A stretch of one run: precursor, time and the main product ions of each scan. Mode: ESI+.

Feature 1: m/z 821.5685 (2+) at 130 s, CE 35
139.8649 (13), 155.5972 (15), 158.9341 (13), 159.0557 (13), 159.5923 (14), 173.4556 (74), 173.4651 (100), 177.1112 (68), 221.1371 (18), 265.1628 (26), 618.4254 (18), 684.8233 (19), 1406.9558 (21), 1488.9427 (19), 1526.2737 (20)

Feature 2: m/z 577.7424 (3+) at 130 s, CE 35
141.3799 (6), 162.8626 (6), 172.3860 (8), 173.4579 (100), 173.4673 (30), 177.1115 (40), 195.6025 (6), 196.2695 (6), 199.1250 (12), 212.4992 (7), 221.1375 (10), 221.3573 (8), 265.1634 (8), 304.5128 (8), 338.3223 (8), 471.8007 (8), 500.0713 (8), 685.0287 (9), 1083.4838 (9), 1124.7712 (9)

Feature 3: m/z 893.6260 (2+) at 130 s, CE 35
144.6118 (7), 147.3216 (6), 147.3388 (10), 147.3473 (14), 147.3559 (16), 147.3658 (13), 147.3762 (7), 150.1169 (7), 169.7719 (7), 173.4592 (18), 177.1114 (36), 198.2433 (7), 208.8304 (8), 216.2377 (7), 221.1376 (13), 254.3549 (10), 264.9998 (9), 283.3282 (9), 374.9863 (9), 885.6146 (15), 893.6232 (96), 928.4656 (12), 1164.7229 (13), 1208.7510 (13), 1505.0538 (11), 1550.0873 (13), 1739.8193 (13), 1741.1732 (31), 1742.1804 (100), 1743.1630 (21)

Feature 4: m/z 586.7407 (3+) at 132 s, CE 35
155.0981 (12), 164.5584 (8), 173.4602 (100), 177.1114 (25), 191.0514 (8), 221.1376 (13), 248.2506 (9), 290.3458 (10)

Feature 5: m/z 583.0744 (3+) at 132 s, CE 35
142.4725 (13), 147.6991 (15), 155.0981 (19), 173.4587 (100), 177.1115 (93), 178.1145 (17), 199.1242 (24), 221.1371 (42), 253.5205 (20), 264.9722 (19), 313.3090 (26), 353.2174 (27), 365.7929 (21), 400.9096 (20), 427.6245 (19), 577.4724 (22), 734.5244 (29), 1562.5807 (25)

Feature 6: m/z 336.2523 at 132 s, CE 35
76.0389 (94), 77.9221 (74), 81.0693 (98), 95.0849 (93), 120.0801 (100), 133.8422 (65), 136.8855 (76), 142.8965 (73), 161.8858 (92), 167.9799 (67), 175.7960 (66), 183.1492 (76), 186.1738 (82), 236.8823 (75), 263.8391 (69)

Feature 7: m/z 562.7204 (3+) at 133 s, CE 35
165.5065 (11), 173.4608 (100), 177.1111 (12), 245.1796 (16), 330.3334 (15), 368.5032 (15), 378.2355 (13), 591.2668 (14), 822.5685 (14), 1649.6034 (16)

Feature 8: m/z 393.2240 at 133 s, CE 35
78.0206 (2), 89.0591 (3), 91.9258 (2), 129.0273 (3), 222.2617 (2), 243.1763 (2), 271.8956 (3), 303.8777 (2), 375.2117 (3), 387.9184 (2), 393.2241 (100)

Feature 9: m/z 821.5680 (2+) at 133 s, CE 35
136.2052 (6), 142.6918 (6), 151.7415 (7), 152.4625 (5), 173.4608 (100), 177.1113 (46), 178.1148 (10), 186.0198 (8), 186.1170 (7), 190.4232 (7), 210.4112 (6), 212.3446 (6), 221.1373 (9), 263.8713 (7), 287.4774 (7), 291.2083 (7), 294.3925 (7), 313.3091 (10), 314.3128 (9), 322.5955 (9), 358.3387 (10), 364.7353 (7), 392.5984 (7), 398.6425 (7), 414.2682 (8), 540.6240 (9), 553.6674 (8), 595.0601 (8), 728.7062 (8), 814.5544 (16), 823.0715 (59), 1042.5907 (9), 1061.0533 (8), 1230.8835 (9), 1311.0424 (9), 1474.5062 (9)

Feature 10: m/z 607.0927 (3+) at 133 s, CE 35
156.4228 (8), 161.1163 (10), 161.2215 (8), 165.1945 (9), 170.7005 (8), 173.4560 (45), 173.4656 (49), 175.0957 (12), 177.1112 (100), 178.1145 (13), 199.1242 (26), 199.6266 (10), 221.1374 (52), 221.6386 (16), 222.1403 (19), 229.6505 (13), 243.1507 (13), 265.1634 (21), 271.3556 (9), 283.1737 (27), 309.1903 (12), 315.2051 (10), 342.3442 (15), 353.2162 (21), 356.0823 (10), 373.4111 (11), 386.3709 (12), 396.9104 (9), 397.2425 (20), 407.6204 (10), 410.8065 (9), 427.1894 (14), 517.9036 (10), 591.3557 (68), 698.1067 (10), 702.4750 (9)

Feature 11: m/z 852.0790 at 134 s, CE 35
96.8533 (31), 97.9891 (32), 103.1015 (31), 108.9768 (39), 110.1059 (37), 111.0891 (38), 133.0853 (91), 175.9336 (51), 177.1113 (100), 731.4363 (61), 812.3436 (61)

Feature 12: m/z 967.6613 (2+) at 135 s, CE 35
173.4275 (4), 173.4366 (4), 173.4467 (7), 173.4578 (36), 173.4702 (12), 173.4797 (4), 175.0963 (6), 177.1113 (29), 199.1239 (4), 221.1373 (15), 227.5417 (4), 265.1636 (7), 273.7348 (4), 309.1894 (8), 326.2179 (4), 341.3406 (9), 353.2157 (7), 385.3673 (9), 481.0110 (4), 573.3466 (5), 660.3360 (4), 688.1786 (5), 793.7723 (5), 959.1440 (13), 959.6447 (9), 967.6593 (100), 1074.6721 (4), 1180.7341 (5), 1344.9449 (5), 1356.8243 (6), 1433.0067 (6), 1444.8726 (5), 1653.1326 (9), 1741.1799 (4), 1785.1927 (6), 1872.2490 (4)

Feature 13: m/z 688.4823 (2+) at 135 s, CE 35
120.8720 (24), 133.0851 (100), 135.4789 (24), 144.1931 (25), 147.3359 (34), 147.3453 (31), 147.3543 (52), 147.3643 (47), 147.3744 (38), 147.3835 (22), 156.3830 (28), 157.1898 (29), 173.4602 (52), 173.4685 (28), 177.1119 (65), 215.1070 (27), 216.0057 (27), 221.1380 (39), 262.5438 (31), 329.2359 (35), 463.1376 (34), 495.5458 (31), 667.7941 (46), 688.4843 (56), 802.9688 (33), 1257.2325 (35), 1329.7461 (39)

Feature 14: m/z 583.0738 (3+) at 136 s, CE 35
144.4662 (14), 147.3389 (17), 147.3470 (19), 147.3561 (30), 147.3648 (24), 147.3737 (20), 147.3827 (13), 153.9238 (13), 173.4594 (33), 177.1113 (82), 179.9261 (16), 186.9550 (13), 221.1374 (100), 242.5161 (16), 253.0880 (14), 265.1632 (30), 313.3093 (20), 353.2155 (18), 370.9880 (15), 634.8893 (18), 679.4119 (21), 696.4394 (31), 1085.8876 (19), 1205.3033 (18), 1249.9907 (17), 1255.2596 (20), 1685.4377 (16), 1686.9789 (18)

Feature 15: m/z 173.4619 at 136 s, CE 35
58.2799 (36), 87.0632 (31), 90.7962 (36), 97.1643 (33), 102.7334 (32), 117.3285 (38), 122.3686 (32), 125.5506 (33), 173.4626 (100)

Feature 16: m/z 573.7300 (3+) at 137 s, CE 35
147.3414 (28), 147.3495 (43), 147.3582 (71), 147.3680 (54), 147.3769 (55), 161.1039 (31), 162.6846 (33), 169.3151 (37), 173.4619 (85), 177.1115 (100), 180.5095 (30), 245.9946 (42), 388.8635 (33), 406.2536 (34), 452.0855 (36), 473.4234 (37), 662.5711 (36), 672.5542 (35), 823.1897 (38), 1267.0848 (38), 1606.8735 (44)

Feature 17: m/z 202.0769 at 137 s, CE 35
64.8242 (3), 74.4865 (3), 75.4352 (2), 79.7280 (3), 82.6356 (3), 96.4002 (3), 112.5926 (3), 125.4501 (3), 173.4541 (5), 173.4615 (21), 173.4683 (5), 202.0768 (100)

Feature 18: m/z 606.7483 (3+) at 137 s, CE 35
148.0504 (23), 153.8402 (19), 168.7492 (25), 173.4570 (100), 173.4661 (48), 177.1113 (100), 191.0718 (21), 198.7533 (22), 210.2951 (22), 221.1374 (35), 224.1128 (24), 224.3757 (22), 353.4635 (24), 388.1653 (26), 397.2462 (25), 450.4961 (28), 557.6259 (25), 720.3727 (28), 836.0164 (26), 1562.8003 (26)

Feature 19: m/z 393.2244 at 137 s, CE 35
126.9779 (15), 134.9716 (17), 238.9239 (16), 393.2257 (100)

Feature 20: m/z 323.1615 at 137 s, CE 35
76.0823 (17), 143.0496 (17), 218.1056 (19), 235.8998 (20), 323.1617 (100)

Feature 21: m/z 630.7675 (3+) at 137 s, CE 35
173.4607 (100), 221.1372 (12), 225.6920 (9), 301.2153 (11), 326.4429 (10), 381.1211 (9), 413.3004 (11), 416.6140 (10), 480.8259 (12), 620.8459 (11), 643.2589 (9), 668.8690 (9), 674.8982 (10), 816.7119 (10), 923.6290 (11), 1335.8579 (10), 1594.7844 (9)

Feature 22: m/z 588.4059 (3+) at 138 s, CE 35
163.6580 (7), 173.4588 (100), 177.1113 (17), 198.4668 (9), 247.2627 (11), 266.3419 (9), 275.3788 (11), 500.3885 (12), 634.4688 (11), 634.5248 (13), 718.5255 (11), 796.0366 (11), 1215.4436 (11), 1409.7882 (13), 1436.5605 (11), 1683.7068 (12)

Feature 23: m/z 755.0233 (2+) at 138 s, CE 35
129.2646 (11), 131.0697 (17), 133.0852 (100), 135.5634 (9), 146.7141 (10), 147.3342 (12), 147.3426 (15), 147.3519 (23), 147.3627 (20), 147.3710 (12), 147.3999 (10), 150.9824 (11), 153.6588 (10), 164.2577 (13), 173.4606 (29), 175.0958 (14), 175.4300 (10), 177.1112 (59), 221.1371 (21), 235.1163 (15), 236.6394 (15), 244.7494 (11), 282.3928 (12), 326.8311 (13), 344.2891 (11), 356.9820 (12), 385.3673 (16), 416.1311 (12), 553.5648 (13), 603.7117 (13), 645.9246 (15), 755.0201 (80)

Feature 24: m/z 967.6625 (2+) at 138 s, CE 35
161.1161 (8), 173.4582 (100), 173.4677 (23), 174.9758 (7), 175.0958 (8), 177.1035 (6), 177.1111 (46), 190.1194 (6), 192.1953 (6), 199.1238 (6), 208.0668 (6), 210.0034 (6), 221.1371 (27), 229.6506 (8), 239.9364 (7), 243.7709 (7), 251.6640 (9), 257.1455 (7), 265.1619 (8), 271.5320 (8), 309.1892 (9), 325.8984 (8), 341.3409 (24), 385.3674 (16), 397.2441 (9), 417.0026 (7), 421.2722 (8), 449.8912 (7), 556.0129 (8), 959.6480 (16), 967.6600 (75), 1074.2534 (8), 1074.6700 (8), 1591.6019 (9), 1594.9598 (8), 1837.8239 (10)

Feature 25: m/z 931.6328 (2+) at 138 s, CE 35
153.4340 (15), 154.6917 (15), 155.3050 (18), 167.5610 (15), 171.6048 (15), 173.4602 (49), 177.0124 (16), 177.1110 (100), 177.7278 (17), 178.1148 (15), 199.6996 (18), 221.1374 (41), 229.6488 (18), 238.4980 (17), 313.3088 (34), 340.8739 (21), 374.5585 (19), 378.9305 (21), 516.8217 (18), 924.1155 (25), 1082.8922 (22), 1210.4348 (21), 1313.7897 (28), 1449.9990 (21), 1582.0703 (29)

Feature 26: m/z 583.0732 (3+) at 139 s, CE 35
151.2678 (11), 173.4562 (76), 173.4656 (77), 177.1113 (100), 199.1246 (36), 199.6253 (18), 200.1464 (13), 218.1022 (13), 219.1204 (14), 221.1372 (80), 221.6399 (15), 243.1500 (14), 265.1633 (20), 282.2794 (19), 283.1732 (16), 283.2806 (17), 309.1892 (20), 313.3089 (21), 357.3333 (20), 390.9004 (14), 538.5370 (38), 696.4314 (19), 1174.8011 (15), 1721.1887 (20)

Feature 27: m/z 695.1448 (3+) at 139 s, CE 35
170.0298 (7), 173.4595 (100), 177.1113 (53), 189.2975 (10), 205.8271 (8), 221.1379 (30), 229.6510 (13), 247.3775 (9), 265.1631 (11), 309.1892 (11), 337.3241 (9), 372.6902 (9), 484.5414 (8), 538.9927 (9), 635.3830 (11), 642.1350 (10), 679.4103 (51), 687.9666 (11), 696.9796 (15), 785.2762 (10), 877.5906 (10), 902.6192 (11), 1292.2673 (11), 1753.7871 (12), 1822.4214 (12), 1916.9026 (13)

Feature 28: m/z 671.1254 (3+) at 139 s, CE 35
160.7490 (9), 173.4571 (16), 173.4641 (12), 175.0955 (14), 177.1113 (100), 183.9789 (10), 184.3842 (9), 199.1239 (12), 207.6381 (11), 221.1374 (48), 221.6387 (11), 229.6504 (12), 243.1078 (10), 251.6633 (10), 265.1646 (25), 313.3081 (18), 330.7897 (11), 336.7523 (11), 341.7754 (19), 342.1486 (10), 441.7210 (11), 451.8166 (12), 459.4376 (13), 614.5253 (13), 797.0180 (14), 865.5956 (19), 872.5437 (16), 881.5079 (15), 909.6229 (13), 960.5933 (14), 1056.9457 (12), 1090.1931 (11), 1140.8252 (18), 1698.3423 (13)

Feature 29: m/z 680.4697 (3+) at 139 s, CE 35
173.4552 (61), 173.4655 (89), 175.0957 (18), 177.1114 (100), 184.1669 (12), 198.5712 (13), 199.1242 (13), 221.1371 (53), 230.1528 (17), 247.1263 (14), 258.0529 (15), 265.1631 (22), 341.3403 (19), 356.2957 (17), 385.3679 (17), 557.7528 (14), 606.1536 (15), 664.4539 (21), 672.9776 (22), 696.4305 (19), 726.7266 (16), 740.4672 (16), 847.7872 (20), 872.5305 (21), 1212.8606 (18)

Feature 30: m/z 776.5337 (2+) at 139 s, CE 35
133.0852 (37), 140.8281 (9), 141.7646 (8), 147.5672 (9), 173.4625 (100), 177.1109 (11), 178.9423 (11), 185.3263 (12), 216.8918 (11), 221.1370 (16), 258.3568 (11), 339.4541 (12), 348.0401 (12), 411.1551 (10), 494.7543 (11), 495.2638 (18), 663.4522 (18), 776.5339 (50)

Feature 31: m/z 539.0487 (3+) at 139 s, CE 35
147.3429 (37), 147.3524 (44), 147.3617 (44), 147.3709 (45), 147.3805 (29), 147.5594 (20), 154.0091 (22), 162.4904 (27), 173.4557 (46), 173.4647 (55), 175.5464 (25), 177.1114 (100), 199.1250 (36), 221.1374 (76), 364.6724 (26), 394.0018 (26), 410.6352 (28), 422.7363 (33), 639.5106 (31), 719.6890 (31), 752.5341 (31), 769.0018 (30)

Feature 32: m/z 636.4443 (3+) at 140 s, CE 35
172.4878 (20), 173.4561 (41), 173.4646 (52), 177.1113 (100), 181.1401 (21), 199.1238 (33), 213.0568 (24), 221.1379 (64), 244.5836 (23), 262.7794 (21), 309.1913 (31), 341.3415 (36), 343.0738 (25), 403.1327 (23), 440.4172 (23), 537.9528 (24), 568.5128 (23), 628.9528 (29), 753.6667 (26), 767.4628 (25), 828.5110 (34), 939.5591 (33), 969.3142 (26), 1125.8243 (32)

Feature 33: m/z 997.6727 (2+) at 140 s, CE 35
161.0243 (5), 173.4604 (14), 177.1113 (24), 221.1372 (8), 228.7827 (6), 238.5084 (7), 313.3097 (10), 510.8083 (7), 723.4429 (7), 834.6158 (7), 997.6837 (100), 1609.9637 (7), 1946.2212 (7)

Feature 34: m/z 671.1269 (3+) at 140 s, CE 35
156.6738 (9), 160.4967 (8), 173.4587 (100), 173.4682 (19), 175.0956 (13), 177.1113 (60), 181.2687 (9), 185.3786 (9), 199.1244 (16), 211.4182 (9), 219.4682 (11), 221.1374 (31), 222.1414 (11), 226.4708 (9), 243.1502 (14), 260.1730 (10), 265.4744 (11), 300.1212 (11), 313.3083 (17), 353.2150 (12), 358.3391 (12), 397.2423 (14), 629.3783 (11), 1916.5067 (15), 1916.7853 (20), 1972.7216 (15)

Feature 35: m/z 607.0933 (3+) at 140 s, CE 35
149.8396 (6), 171.7966 (7), 173.4621 (100), 177.1111 (31), 188.6696 (7), 195.8167 (7), 199.1243 (10), 221.1374 (19), 243.1499 (10), 254.7853 (7), 258.9064 (7), 262.8785 (7), 265.1635 (8), 304.2705 (8), 428.0146 (8), 440.1159 (7), 591.3577 (22), 689.1624 (9), 689.9804 (8), 820.7101 (9), 1413.7341 (9)

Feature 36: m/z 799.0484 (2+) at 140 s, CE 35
133.0852 (56), 133.9718 (11), 135.4392 (10), 147.0643 (14), 157.9919 (10), 173.4624 (100), 177.1112 (36), 218.7118 (12), 231.0132 (13), 239.9167 (15), 341.3411 (16), 595.4664 (14), 660.6169 (14), 799.0456 (66), 974.5722 (19), 1239.5901 (16), 1239.7522 (16)

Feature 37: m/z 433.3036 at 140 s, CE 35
89.0591 (27), 130.0492 (17), 132.1476 (9), 133.0856 (12), 135.8907 (9), 199.1895 (9), 337.3115 (9), 433.3025 (100)

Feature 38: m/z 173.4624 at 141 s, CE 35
57.1819 (6), 67.3554 (6), 70.0648 (10), 73.5164 (7), 90.3245 (6), 94.3604 (6), 96.3072 (5), 107.5763 (6), 108.0552 (5), 122.4209 (6), 128.7018 (6), 173.4613 (100)

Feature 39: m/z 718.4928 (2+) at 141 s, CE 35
128.9271 (33), 133.0853 (100), 147.3364 (45), 147.3463 (50), 147.3541 (79), 147.3653 (62), 147.3741 (50), 147.3846 (37), 173.4635 (55), 176.9102 (34), 245.0310 (39), 253.4424 (47), 281.4634 (38), 718.4976 (56), 1389.9661 (56)

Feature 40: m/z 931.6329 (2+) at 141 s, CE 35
157.0092 (4), 173.4553 (29), 173.4649 (58), 177.1113 (29), 199.1239 (6), 213.4714 (5), 221.1373 (31), 228.3593 (6), 228.9836 (6), 229.6496 (8), 255.1944 (6), 312.9007 (5), 313.3088 (10), 341.7740 (7), 353.2172 (5), 357.3368 (12), 359.5597 (6), 527.7328 (5), 923.1208 (15), 923.6258 (11), 931.6317 (100), 1004.6173 (7), 1180.7234 (6), 1268.7687 (8), 1360.9578 (7), 1404.9690 (8), 1448.9875 (12), 1493.0283 (8), 1523.6816 (6)

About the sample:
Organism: Homo sapiens
MS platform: Obitrap ID-X Tribrid
Study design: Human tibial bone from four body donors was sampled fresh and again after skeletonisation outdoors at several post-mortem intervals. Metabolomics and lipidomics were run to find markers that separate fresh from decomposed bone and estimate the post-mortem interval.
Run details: material: tibial bone; time: 2-10 days (fresh, pre-placement); decomposition stage: Fresh; clinical group: deceased body donor; method: HILIC, positive ESI, metabolomics
Project: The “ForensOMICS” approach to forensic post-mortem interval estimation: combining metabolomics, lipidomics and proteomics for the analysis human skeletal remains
